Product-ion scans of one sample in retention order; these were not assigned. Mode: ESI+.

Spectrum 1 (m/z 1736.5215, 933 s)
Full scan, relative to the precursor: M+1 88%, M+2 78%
149.0452,27
167.0558,37
221.0848,36
225.0433,82
226.0438,13
227.0204,9
239.0953,100
240.0961,18
281.0529,8
285.0102,7
295.1040,14
299.0621,59
300.0629,14
355.0714,8

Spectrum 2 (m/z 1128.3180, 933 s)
91.0580,35
149.0450,26
167.0557,48
221.0844,30
225.0431,54
239.0953,84
281.0517,17
285.0102,36
299.0620,100
344.9771,18
355.0704,83
359.0289,89
415.0370,17
429.0889,26

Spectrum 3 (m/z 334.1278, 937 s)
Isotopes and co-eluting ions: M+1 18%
216.8938,2
274.1091,4
294.1151,100
314.1213,76
334.1276,36

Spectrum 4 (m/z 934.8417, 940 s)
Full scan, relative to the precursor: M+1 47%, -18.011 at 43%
71.0861,3
74.0608,100
81.0704,2
95.0860,3
97.1017,2
100.1126,4
109.1019,3

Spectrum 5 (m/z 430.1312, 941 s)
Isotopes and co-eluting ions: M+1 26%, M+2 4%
97.0112,100
430.1322,6

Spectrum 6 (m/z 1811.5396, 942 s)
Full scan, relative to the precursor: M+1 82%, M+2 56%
149.0452,28
167.0558,39
221.0849,32
222.0855,8
225.0433,84
226.0434,18
227.0195,10
239.0953,100
240.0959,23
241.0930,11
295.1038,12
299.0622,58
300.0625,16
301.0596,9

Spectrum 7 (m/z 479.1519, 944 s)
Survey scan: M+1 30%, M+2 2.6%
97.0112,100
479.1515,8

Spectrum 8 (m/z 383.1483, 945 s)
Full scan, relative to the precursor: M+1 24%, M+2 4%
57.0704,1
81.0706,2
95.0859,1
100.1123,1
210.0904,1
327.0782,2
343.1358,32
363.1420,15
383.1483,100

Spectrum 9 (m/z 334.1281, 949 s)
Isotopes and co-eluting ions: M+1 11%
274.1086,4
294.1152,100
314.1215,76
334.1277,36

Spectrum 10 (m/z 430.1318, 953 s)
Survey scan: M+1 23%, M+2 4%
97.0113,100
430.1316,6

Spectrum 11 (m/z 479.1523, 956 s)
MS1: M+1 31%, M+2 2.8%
97.0113,100
479.1523,8

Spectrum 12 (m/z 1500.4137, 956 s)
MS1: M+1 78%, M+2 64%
109.1017,17
149.0452,28
167.0561,60
221.0850,34
225.0433,73
239.0955,100
240.0960,27
285.0102,33
299.0622,92
300.0627,23
355.0711,54
356.0725,20
359.0293,63
360.0283,21

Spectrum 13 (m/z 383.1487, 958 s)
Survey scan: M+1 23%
57.0706,1
60.9329,1
81.0705,2
95.0862,1
210.0906,1
301.6830,1
327.0777,2
343.1359,29
363.1420,14
383.1484,100

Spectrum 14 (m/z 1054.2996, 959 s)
73.0475,48
91.0580,32
149.0453,30
167.0558,47
215.1660,26
221.0849,27
225.0434,48
239.0955,73
281.0525,17
285.0099,40
299.0622,100
355.0704,87
359.0289,68
415.0366,19

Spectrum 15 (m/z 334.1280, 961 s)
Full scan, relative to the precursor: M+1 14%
274.1095,4
294.1155,100
314.1218,70
334.1281,32

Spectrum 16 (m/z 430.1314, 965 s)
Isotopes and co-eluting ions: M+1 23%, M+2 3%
97.0113,100
430.1315,5

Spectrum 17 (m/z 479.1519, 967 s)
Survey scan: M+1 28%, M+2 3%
97.0112,100
479.1523,8

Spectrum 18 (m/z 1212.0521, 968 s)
85.1019,25
89.0604,29
95.0860,44
96.9207,18
97.1017,55
109.1016,57
123.1174,46
188.9597,20
298.0471,20
301.6868,47
633.0363,22
706.0693,43
1212.0428,100

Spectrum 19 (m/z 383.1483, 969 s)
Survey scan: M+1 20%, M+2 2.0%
57.0706,1
81.0707,1
95.0859,1
210.0908,1
327.0787,2
343.1359,27
363.1423,15
383.1484,100

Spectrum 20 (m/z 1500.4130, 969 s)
149.0455,31
167.0558,50
221.0845,31
225.0436,63
239.0953,89
240.0956,17
285.0098,34
299.0623,100
300.0634,25
301.0611,16
355.0707,53
356.0713,16
359.0291,63
360.0302,22

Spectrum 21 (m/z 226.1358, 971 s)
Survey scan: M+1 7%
151.0887,1
184.0894,1
208.1243,1
226.1360,100

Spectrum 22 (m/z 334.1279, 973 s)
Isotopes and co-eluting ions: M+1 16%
216.8939,2
274.1095,3
294.1154,100
314.1217,78
334.1279,37

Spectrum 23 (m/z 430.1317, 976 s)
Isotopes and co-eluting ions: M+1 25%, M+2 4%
97.0113,100
430.1317,6

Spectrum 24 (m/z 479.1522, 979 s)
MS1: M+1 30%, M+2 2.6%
97.0113,100
479.1518,8

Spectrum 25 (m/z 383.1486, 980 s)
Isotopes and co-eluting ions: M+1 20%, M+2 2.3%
57.0706,1
71.0863,1
81.0707,1
95.0861,1
100.1125,1
210.0904,1
327.0776,2
343.1359,31
363.1421,16
383.1485,100

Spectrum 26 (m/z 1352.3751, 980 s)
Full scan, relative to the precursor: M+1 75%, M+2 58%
149.0452,32
167.0557,60
221.0849,30
225.0432,66
239.0955,100
240.0952,23
285.0093,36
299.0622,95
300.0634,29
344.9769,18
355.0705,58
356.0702,21
359.0294,80
360.0295,24

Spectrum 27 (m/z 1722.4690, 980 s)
149.0454,28
167.0558,47
221.0847,32
225.0433,78
239.0956,97
240.0962,16
285.0099,29
299.0621,100
300.0634,20
344.9756,12
355.0705,53
356.0714,14
359.0291,63
360.0301,18

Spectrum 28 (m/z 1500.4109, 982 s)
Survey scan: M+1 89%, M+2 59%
149.0451,29
167.0560,53
215.0210,40
221.0851,30
225.0434,66
239.0952,96
240.0954,20
285.0103,29
299.0623,100
300.0632,27
355.0702,56
356.0717,21
359.0290,62
360.0311,20

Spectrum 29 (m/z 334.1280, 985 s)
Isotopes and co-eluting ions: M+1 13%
274.1094,3
294.1153,100
314.1216,79
334.1280,37

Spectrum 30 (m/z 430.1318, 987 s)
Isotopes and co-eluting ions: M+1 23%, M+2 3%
97.0113,100
430.1318,6

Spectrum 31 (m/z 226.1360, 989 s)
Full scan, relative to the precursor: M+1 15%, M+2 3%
151.0882,1
184.0887,1
208.1262,1
226.1360,100

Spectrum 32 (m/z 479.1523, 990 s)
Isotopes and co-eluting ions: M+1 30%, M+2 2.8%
97.0113,100
479.1527,7

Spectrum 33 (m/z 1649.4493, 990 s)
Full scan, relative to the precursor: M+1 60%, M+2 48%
149.0450,29
167.0558,48
215.0915,68
221.0855,31
225.0431,71
239.0955,100
240.0963,24
285.0113,30
299.0623,91
300.0629,27
355.0703,43
356.0716,21
359.0288,48
360.0298,22

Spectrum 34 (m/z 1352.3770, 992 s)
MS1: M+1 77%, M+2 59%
149.0452,31
167.0558,49
221.0849,32
225.0433,59
239.0953,96
240.0963,23
285.0091,31
299.0621,100
300.0630,26
355.0705,56
356.0709,23
357.0693,16
359.0286,60
360.0294,20

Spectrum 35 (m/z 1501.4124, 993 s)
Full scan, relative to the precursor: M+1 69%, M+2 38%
149.0454,30
167.0558,67
221.0850,32
225.0432,68
226.0434,21
239.0955,97
240.0959,27
285.0104,29
299.0623,100
300.0637,37
355.0708,56
356.0717,28
359.0293,60
360.0297,29

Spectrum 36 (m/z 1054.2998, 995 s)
73.0475,47
91.0581,27
149.0452,29
167.0559,41
221.0849,30
225.0434,44
239.0955,71
281.0517,18
285.0100,33
299.0622,100
344.9774,16
355.0706,88
359.0292,64
415.0363,20

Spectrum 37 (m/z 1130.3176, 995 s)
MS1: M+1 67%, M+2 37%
91.0581,46
149.0452,29
167.0558,55
221.0852,27
225.0433,58
239.0955,86
285.0099,38
299.0621,100
300.0634,31
355.0707,75
356.0716,30
359.0288,84
360.0295,31
361.0274,26

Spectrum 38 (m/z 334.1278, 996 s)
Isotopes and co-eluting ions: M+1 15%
274.1094,3
294.1153,100
314.1215,74
334.1278,35

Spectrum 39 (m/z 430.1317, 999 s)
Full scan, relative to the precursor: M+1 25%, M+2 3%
97.0113,100
430.1317,6

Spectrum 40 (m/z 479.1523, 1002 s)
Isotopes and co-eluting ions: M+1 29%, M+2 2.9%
97.0113,100
479.1530,8

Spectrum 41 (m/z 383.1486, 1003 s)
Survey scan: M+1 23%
57.0706,1
60.9333,1
81.0707,2
95.0860,1
100.1126,1
109.1014,1
210.0912,1
301.6847,1
327.0780,2
343.1360,27
363.1422,14
383.1484,100

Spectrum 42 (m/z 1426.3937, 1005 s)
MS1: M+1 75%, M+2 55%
149.0455,27
167.0559,54
215.0880,47
221.0854,28
225.0434,70
239.0954,95
285.0101,31
299.0622,100
300.0623,28
344.9770,17
355.0709,55
356.0699,19
359.0294,72
360.0309,24

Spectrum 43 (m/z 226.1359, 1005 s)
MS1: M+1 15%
94.0655,1
151.0883,1
184.0898,1
208.1243,1
226.1360,100

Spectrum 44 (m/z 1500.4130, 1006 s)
149.0452,33
167.0559,55
215.0924,54
221.0851,31
225.0434,75
239.0955,98
240.0953,20
285.0105,33
299.0624,100
300.0630,26
355.0711,56
356.0710,23
359.0291,66
360.0296,21

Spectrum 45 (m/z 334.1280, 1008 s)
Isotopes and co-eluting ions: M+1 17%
274.1099,4
294.1154,100
314.1217,78
334.1280,36

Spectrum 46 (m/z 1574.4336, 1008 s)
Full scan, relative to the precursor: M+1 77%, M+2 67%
149.0453,29
167.0558,58
221.0849,29
225.0436,66
239.0953,100
285.0107,31
299.0622,96
300.0624,25
344.9789,15
355.0706,60
356.0718,18
359.0289,63
360.0302,20
429.0886,15

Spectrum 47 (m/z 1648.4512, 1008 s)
149.0452,32
167.0559,49
221.0851,32
225.0434,71
239.0955,97
240.0959,17
285.0100,30
299.0621,100
300.0631,23
355.0710,54
356.0720,19
359.0290,62
360.0290,20
429.0886,16

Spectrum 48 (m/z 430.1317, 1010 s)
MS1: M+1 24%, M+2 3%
97.0113,100
430.1315,5

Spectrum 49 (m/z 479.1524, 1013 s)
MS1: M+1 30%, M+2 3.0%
97.0113,100
479.1523,8

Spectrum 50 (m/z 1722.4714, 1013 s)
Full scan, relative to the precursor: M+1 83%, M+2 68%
149.0452,35
167.0558,55
215.2654,37
221.0852,30
225.0434,72
239.0955,97
240.0966,22
285.0099,33
299.0623,100
300.0633,20
355.0703,53
356.0698,15
359.0295,66
360.0280,19

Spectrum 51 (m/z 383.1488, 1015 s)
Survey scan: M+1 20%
57.0706,1
81.0706,1
100.1124,1
210.0901,1
327.0783,2
343.1361,28
363.1422,14
383.1485,100

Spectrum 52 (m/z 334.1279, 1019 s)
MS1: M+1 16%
274.1100,4
294.1154,100
314.1216,73
334.1279,35

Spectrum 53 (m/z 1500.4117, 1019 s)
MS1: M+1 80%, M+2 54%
149.0455,26
167.0559,46
221.0845,34
225.0434,57
239.0954,91
240.0962,18
285.0092,26
299.0623,100
300.0630,24
301.0609,17
355.0710,48
356.0704,19
359.0294,62
360.0305,20

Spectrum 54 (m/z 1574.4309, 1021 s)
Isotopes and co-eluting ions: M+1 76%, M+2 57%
149.0453,31
167.0557,61
221.0850,33
225.0436,73
226.0435,18
239.0955,100
240.0958,21
285.0096,25
299.0622,93
300.0634,22
355.0707,57
359.0288,66
360.0274,20
429.0915,15

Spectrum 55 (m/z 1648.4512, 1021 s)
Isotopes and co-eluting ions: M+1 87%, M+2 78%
149.0450,29
167.0558,57
221.0846,27
225.0432,60
239.0957,100
240.0958,18
285.0104,30
299.0622,97
300.0627,22
344.9781,15
355.0704,53
356.0692,18
359.0291,64
360.0289,23

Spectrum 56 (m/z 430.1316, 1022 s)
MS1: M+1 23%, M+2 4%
97.0112,100
430.1314,5

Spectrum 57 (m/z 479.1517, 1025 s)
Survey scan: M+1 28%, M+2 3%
97.0112,100
479.1517,8

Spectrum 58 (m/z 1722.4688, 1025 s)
149.0452,33
167.0557,49
221.0849,34
225.0432,81
239.0954,100
285.0109,31
299.0622,94
300.0627,26
344.9798,14
355.0708,48
356.0721,16
359.0288,54
360.0296,20
415.0385,14

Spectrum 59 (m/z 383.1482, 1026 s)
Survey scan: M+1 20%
57.0707,1
81.0704,1
95.0860,1
100.1124,1
210.0903,1
327.0781,2
343.1359,30
363.1422,14
383.1484,100

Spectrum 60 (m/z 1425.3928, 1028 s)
149.0451,31
167.0560,57
221.0851,32
225.0435,76
239.0952,100
240.0972,18
285.0102,31
299.0622,94
300.0628,27
355.0703,59
356.0718,20
359.0298,65
360.0300,21
429.0910,17

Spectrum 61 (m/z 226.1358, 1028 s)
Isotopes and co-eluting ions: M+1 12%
151.0882,1
208.1253,1
226.1359,100

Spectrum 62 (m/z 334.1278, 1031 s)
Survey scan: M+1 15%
274.1090,4
294.1152,100
314.1215,74
334.1278,34

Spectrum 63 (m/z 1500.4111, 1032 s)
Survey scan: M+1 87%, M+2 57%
149.0451,34
167.0556,56
221.0851,35
225.0434,75
239.0954,100
240.0951,19
285.0096,30
299.0622,94
300.0626,26
301.0599,17
344.9764,18
355.0713,54
359.0289,72
360.0298,17

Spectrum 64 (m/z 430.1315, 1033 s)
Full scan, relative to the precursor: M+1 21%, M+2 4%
97.0113,100
430.1319,6

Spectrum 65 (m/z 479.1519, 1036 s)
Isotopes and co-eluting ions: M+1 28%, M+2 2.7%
97.0112,100
479.1521,8

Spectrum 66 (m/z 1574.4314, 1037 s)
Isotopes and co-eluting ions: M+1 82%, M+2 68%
149.0451,34
167.0558,55
221.0846,28
225.0431,65
226.0438,16
239.0952,89
240.0965,17
285.0100,31
299.0621,100
300.0627,25
355.0699,55
356.0714,18
359.0292,61
360.0294,16

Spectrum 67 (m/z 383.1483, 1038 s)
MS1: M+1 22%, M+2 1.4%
57.0706,1
71.0859,1
81.0706,2
95.0857,1
100.1124,1
210.0905,1
327.0786,2
343.1357,29
363.1420,14
383.1482,100

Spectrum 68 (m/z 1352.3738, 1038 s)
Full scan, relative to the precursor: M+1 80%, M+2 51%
149.0453,28
167.0557,54
221.0852,27
225.0431,68
239.0952,96
240.0958,20
285.0092,35
299.0623,100
300.0629,25
355.0703,67
356.0712,23
359.0296,64
360.0291,20
429.0877,18

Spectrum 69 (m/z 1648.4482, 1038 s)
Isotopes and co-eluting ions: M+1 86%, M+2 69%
149.0454,33
167.0557,57
221.0848,31
225.0432,82
226.0445,13
239.0954,100
240.0959,18
285.0087,27
299.0621,98
300.0625,25
301.0602,15
355.0710,51
359.0289,60
360.0302,14

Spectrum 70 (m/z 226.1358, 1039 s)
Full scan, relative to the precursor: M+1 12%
151.0887,1
184.0891,1
208.1249,1
226.1360,100

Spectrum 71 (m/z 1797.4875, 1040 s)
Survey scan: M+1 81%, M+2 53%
149.0451,27
167.0556,51
221.0853,29
225.0431,71
226.0438,18
239.0954,100
240.0963,24
285.0094,26
299.0622,83
300.0632,30
355.0701,41
356.0710,18
359.0286,49
360.0287,19

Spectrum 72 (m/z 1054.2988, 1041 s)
73.0475,45
91.0580,28
149.0452,28
167.0558,41
221.0849,24
225.0430,41
239.0954,68
281.0516,17
285.0102,29
299.0620,100
344.9773,18
355.0700,78
359.0288,65
415.0377,19

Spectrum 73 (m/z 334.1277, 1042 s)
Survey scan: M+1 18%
274.1089,3
294.1151,100
314.1213,76
334.1275,37

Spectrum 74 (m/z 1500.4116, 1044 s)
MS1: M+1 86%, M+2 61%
149.0453,33
167.0555,57
221.0846,33
225.0433,72
239.0953,98
240.0961,19
285.0106,30
299.0620,100
300.0630,28
344.9761,16
355.0699,61
356.0696,24
359.0291,71
360.0293,22

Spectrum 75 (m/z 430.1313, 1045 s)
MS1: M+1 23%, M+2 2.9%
97.0112,100
430.1320,6

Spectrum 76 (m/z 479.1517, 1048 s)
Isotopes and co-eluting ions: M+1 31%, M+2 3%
97.0112,100
479.1521,8

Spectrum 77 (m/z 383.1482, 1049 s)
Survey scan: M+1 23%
81.0706,1
210.0908,1
327.0795,2
343.1355,30
363.1416,15
383.1480,100

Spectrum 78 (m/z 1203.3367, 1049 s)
91.0579,30
149.0451,28
167.0558,57
221.0848,24
225.0431,65
239.0952,85
285.0097,33
299.0621,100
300.0624,38
344.9752,18
355.0697,67
356.0727,28
359.0283,79
360.0291,31

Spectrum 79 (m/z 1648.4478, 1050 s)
149.0449,29
167.0556,51
221.0847,30
225.0433,80
239.0954,100
240.0967,18
285.0088,28
299.0624,98
300.0625,26
301.0603,15
355.0695,57
359.0282,58
415.0394,14
429.0895,15

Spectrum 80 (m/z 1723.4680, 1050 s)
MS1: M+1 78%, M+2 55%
149.0449,34
167.0557,56
221.0854,31
225.0430,77
239.0952,93
240.0967,29
285.0094,29
299.0619,100
300.0630,30
301.0581,18
355.0702,48
356.0697,21
359.0297,57
360.0290,21

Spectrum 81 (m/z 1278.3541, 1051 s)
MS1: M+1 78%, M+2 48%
149.0449,28
167.0558,54
221.0842,25
225.0434,52
239.0951,86
285.0094,31
299.0619,100
300.0628,27
301.0602,19
355.0699,60
356.0699,19
359.0284,61
360.0297,18
361.0266,18

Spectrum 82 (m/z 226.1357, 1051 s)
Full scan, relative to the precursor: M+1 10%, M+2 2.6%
151.0885,1
184.0892,1
208.1246,1
226.1358,100

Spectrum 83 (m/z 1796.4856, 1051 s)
149.0450,27
167.0557,49
221.0848,33
225.0433,71
239.0953,93
240.0958,15
285.0095,29
299.0620,100
300.0628,25
344.9764,13
355.0703,53
359.0286,61
360.0297,15
415.0349,13

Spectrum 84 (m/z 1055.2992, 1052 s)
73.0475,56
91.0579,37
149.0449,33
167.0557,49
221.0847,27
225.0430,51
239.0951,72
285.0105,35
299.0619,100
300.0625,37
355.0700,75
356.0703,36
359.0290,59
360.0292,30

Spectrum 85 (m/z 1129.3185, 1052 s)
91.0580,39
149.0452,32
167.0556,57
215.0783,29
221.0847,29
225.0433,61
239.0953,89
285.0098,41
299.0620,100
300.0629,30
355.0703,69
356.0703,33
359.0289,87
360.0291,33

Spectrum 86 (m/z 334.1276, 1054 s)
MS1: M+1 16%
274.1084,4
294.1151,100
314.1213,75
334.1276,36

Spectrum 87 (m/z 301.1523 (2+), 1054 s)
56.0504,7
58.0659,5
70.0658,17
84.0814,30
85.0767,37
190.0868,9
217.3547,8
218.0791,7
229.1025,7
241.1335,7
261.1399,10
277.1549,27
281.1457,15
301.1528,100

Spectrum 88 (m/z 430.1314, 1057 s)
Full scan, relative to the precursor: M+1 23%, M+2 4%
97.0113,100
430.1315,6

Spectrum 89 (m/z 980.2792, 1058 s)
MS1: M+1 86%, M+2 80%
73.0475,33
91.0579,34
149.0450,20
167.0557,40
221.0847,16
225.0433,37
239.0952,55
281.0505,14
285.0097,24
299.0619,100
355.0701,43
359.0288,73
415.0382,17
429.0886,15

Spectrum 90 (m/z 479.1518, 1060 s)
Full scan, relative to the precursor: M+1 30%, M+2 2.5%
97.0112,100
479.1518,6

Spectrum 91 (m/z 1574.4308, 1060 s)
149.0449,27
167.0560,51
221.0850,28
225.0432,62
239.0952,92
240.0960,18
285.0095,34
299.0625,100
300.0625,23
344.9760,18
355.0705,49
356.0705,18
359.0287,55
415.0377,15

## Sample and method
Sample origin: Danio rerio
Instrument: Thermo Q Exactive HF-X Orbitrap
Study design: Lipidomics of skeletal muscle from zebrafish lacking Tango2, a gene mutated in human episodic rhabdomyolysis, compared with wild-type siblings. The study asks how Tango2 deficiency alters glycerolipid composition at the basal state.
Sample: time: 4 weeks; genotype: tango2 mutant; material: muscle; method: reversed phase C18, positive/negative switching, lipidomics; chromatography: Reversed phase; ACQUITY UPLC BEH C18 (100 x 2.1mm,1.7um)
Dataset: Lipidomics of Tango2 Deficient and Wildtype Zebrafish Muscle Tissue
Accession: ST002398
